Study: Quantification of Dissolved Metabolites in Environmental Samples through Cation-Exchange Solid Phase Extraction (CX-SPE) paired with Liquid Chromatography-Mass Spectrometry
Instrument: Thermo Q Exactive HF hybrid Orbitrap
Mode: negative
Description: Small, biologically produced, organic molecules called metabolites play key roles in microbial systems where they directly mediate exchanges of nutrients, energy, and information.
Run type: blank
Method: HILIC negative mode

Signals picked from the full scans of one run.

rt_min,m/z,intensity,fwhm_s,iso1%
4.13,61.987,2.3e6,13,-
4.16,183.008,6.0e5,20,15
4.21,106.040,1.0e7,13,5
4.21,132.056,1.0e6,11,7
4.21,120.056,6.3e5,11,6
4.21,121.051,5.3e5,6,-
4.21,105.045,5.0e5,12,-
4.21,130.040,4.7e5,6,-
4.31,83.024,1.6e6,16,-
4.32,61.987,2.1e6,12,-
4.32,107.035,1.6e6,12,-
4.32,91.029,1.1e6,16,-
4.32,65.013,8.2e5,15,-
4.32,92.024,6.6e5,13,-
4.32,145.051,6.2e5,13,-
4.32,133.051,4.9e5,12,-
4.32,163.062,4.6e5,7,-
4.32,131.036,4.3e5,6,-
4.32,148.051,3.9e5,12,-
4.32,136.051,3.7e5,15,-
4.32,118.040,3.6e5,8,-
4.35,114.935,4.7e5,26,-
4.42,209.999,1.4e6,51,-
4.42,242.013,5.4e5,15,11
4.53,132.056,9.5e5,9,-
4.53,82.040,8.1e5,13,3
4.53,92.024,5.8e5,12,-
4.54,106.040,9.2e6,12,5
4.54,107.035,1.5e6,12,5
4.54,109.040,1.2e6,12,-
4.54,120.056,6.6e5,11,-
4.54,145.051,6.4e5,12,9
4.54,121.051,5.9e5,10,-
4.54,130.040,5.1e5,10,10
4.54,105.045,4.7e5,12,-
4.54,163.062,4.6e5,9,8
4.54,157.051,3.8e5,11,-
4.54,148.051,3.8e5,12,-
4.54,131.036,3.8e5,12,-
4.54,136.051,3.7e5,12,-
4.54,118.040,3.7e5,12,-
4.56,61.987,2.1e6,10,-
4.70,61.987,2.2e6,13,-
4.73,114.935,4.6e5,15,-
4.77,205.007,4.5e5,30,-
4.77,170.996,3.8e5,124,-
4.78,172.958,9.4e5,121,-
4.84,154.947,4.2e5,119,-
4.91,109.040,1.1e6,10,-
4.91,92.024,6.3e5,8,-
4.91,163.062,3.7e5,10,-
4.92,227.997,2.9e6,36,-
4.99,132.056,7.1e5,11,-
4.99,107.043,4.1e5,5,7
4.99,82.029,3.7e5,5,-
5.00,114.935,4.6e5,14,-
5.08,94.029,7.8e5,16,6
5.21,80.964,7.1e5,22,-
5.22,145.051,4.6e5,6,-
5.22,114.935,4.4e5,28,-
5.28,62.984,8.7e5,7,-
5.35,61.978,7.9e5,7,-
5.38,61.997,4.9e5,6,-
5.42,61.978,9.1e5,6,-
5.42,121.051,4.5e5,14,-
5.44,106.040,1.1e7,13,5
5.44,65.013,1.6e6,4,-
5.44,107.035,1.6e6,14,4
5.44,92.024,8.3e5,7,-
5.44,145.051,6.7e5,14,-
5.44,130.040,5.2e5,12,-
5.44,133.051,5.1e5,11,-
5.44,68.013,4.8e5,7,-
5.44,66.009,4.5e5,6,-
5.44,131.036,4.3e5,14,-
5.44,163.062,4.3e5,11,-
5.44,136.051,3.9e5,13,-
5.44,134.035,3.8e5,15,-
5.44,93.008,3.8e5,9,-
5.47,62.984,1.9e6,15,-
5.47,248.894,9.7e5,15,-
5.47,250.892,4.4e5,14,-
5.48,273.077,1.9e6,14,10
5.50,61.987,4.5e8,16,0
5.50,146.965,4.3e6,26,-
5.50,124.983,9.0e5,19,-
5.52,215.997,6.0e5,27,-
5.52,256.237,4.1e5,548,-
5.55,96.976,7.7e5,117,-
5.56,283.265,1.4e6,443,-
5.56,61.001,5.6e5,42,-
5.58,179.087,4.4e6,11,5
5.58,255.234,2.3e6,627,-
5.58,180.094,6.3e5,10,9
5.58,235.954,4.8e5,8,-
5.59,190.002,1.4e6,20,-
5.67,114.935,4.3e5,17,-
5.69,106.040,7.8e6,13,5
5.69,91.029,9.2e5,13,-
5.69,92.024,5.2e5,8,-
5.69,145.051,4.9e5,10,-
5.69,130.040,4.4e5,10,-
5.69,121.051,4.4e5,11,-
5.75,187.007,6.2e5,12,12
5.89,120.056,6.7e5,9,-
5.89,118.040,3.8e5,9,-
5.91,132.056,8.9e5,9,7
5.92,105.045,4.0e5,9,-
5.92,131.036,3.7e5,8,-
6.10,200.002,4.4e6,15,-
6.16,89.023,1.1e6,23,4
6.18,61.987,2.5e6,5,-
6.18,183.004,5.0e5,14,-
6.26,61.987,2.4e6,4,-
6.27,167.002,6.9e5,15,6
6.34,205.007,4.2e5,33,-
6.35,61.987,2.5e6,5,-
6.38,109.040,1.3e6,6,-
6.38,91.029,9.4e5,18,-
6.38,164.035,4.5e5,23,-
6.38,107.043,4.3e5,12,8
6.51,61.987,2.5e6,17,-
6.57,223.018,5.9e5,13,10
6.68,121.051,4.0e5,9,-
6.79,154.947,5.2e5,75,-
6.87,61.987,2.5e6,5,-
6.96,221.984,1.0e6,14,-
6.98,61.001,6.2e5,12,-
6.98,79.956,3.9e5,24,-
6.99,200.002,1.0e8,12,8
6.99,411.091,7.1e5,14,18
6.99,201.001,5.2e5,12,-
6.99,61.996,4.3e5,27,-
7.04,132.056,9.4e5,19,-
7.04,145.051,6.2e5,5,-
7.04,131.036,4.9e5,5,-
7.04,171.067,4.4e5,34,-
7.04,118.040,3.7e5,6,-
7.06,107.035,1.7e6,6,-
7.06,91.029,8.7e5,7,-
7.06,65.013,5.4e5,6,-
7.06,92.024,4.2e5,5,-
7.07,79.956,3.7e5,12,-
7.09,61.987,3.0e6,20,-
7.12,188.004,2.5e6,15,18
7.13,202.991,2.2e6,14,18
7.13,61.001,4.6e5,11,-
7.20,182.994,1.5e6,14,3
7.28,61.987,2.5e6,8,-
7.34,122.975,9.5e5,91,-
7.34,197.999,7.6e5,12,15
7.37,61.987,2.3e6,7,-
7.37,139.006,4.7e5,205,-
7.39,242.013,3.7e5,13,-
7.52,61.987,2.1e6,6,-
7.52,214.018,8.9e5,13,10
7.52,114.019,5.5e5,14,6
7.54,194.994,1.0e6,19,19
7.56,203.489,5.4e5,17,-
7.57,193.050,7.8e5,13,12
7.62,61.001,3.9e5,12,-
7.76,137.024,4.9e5,11,-
7.82,61.987,2.6e6,12,-
7.90,172.991,8.0e6,12,7
7.90,137.986,6.4e5,16,-
7.94,61.987,2.2e6,8,-
7.94,184.002,3.7e5,12,-
8.02,61.987,2.1e6,4,-
8.04,200.986,9.1e5,22,-
8.13,75.008,7.1e5,34,-
8.19,228.034,5.6e6,15,9
8.19,167.057,1.3e6,624,-
8.24,109.991,4.8e5,25,-
8.29,109.040,7.7e5,29,-
8.34,61.987,2.3e6,22,-
8.35,202.991,7.9e5,15,18
8.40,170.996,5.9e5,204,-
8.46,190.002,3.9e5,16,-
8.49,189.983,3.9e5,14,-
8.56,61.987,2.1e6,7,-
8.56,120.056,5.0e5,14,-
8.59,145.051,6.9e5,14,-
8.59,131.036,4.5e5,14,-
8.59,118.040,3.7e5,14,-
8.63,80.916,3.3e6,10,-
8.63,78.918,2.7e6,10,-
8.65,142.917,3.9e5,9,-
8.73,200.986,5.1e5,15,10
8.84,152.002,8.3e5,10,3
8.87,167.002,8.3e5,9,-
8.89,61.987,2.2e6,16,-
8.90,61.001,4.7e5,33,-
8.95,100.985,4.4e5,222,-
8.97,167.997,3.3e6,9,3
8.97,152.020,7.0e5,13,18
8.98,165.981,1.9e6,10,3
9.03,61.987,2.0e6,5,-
9.12,137.986,1.4e7,9,2
9.12,79.956,3.7e5,9,-
9.14,120.959,5.9e5,9,-
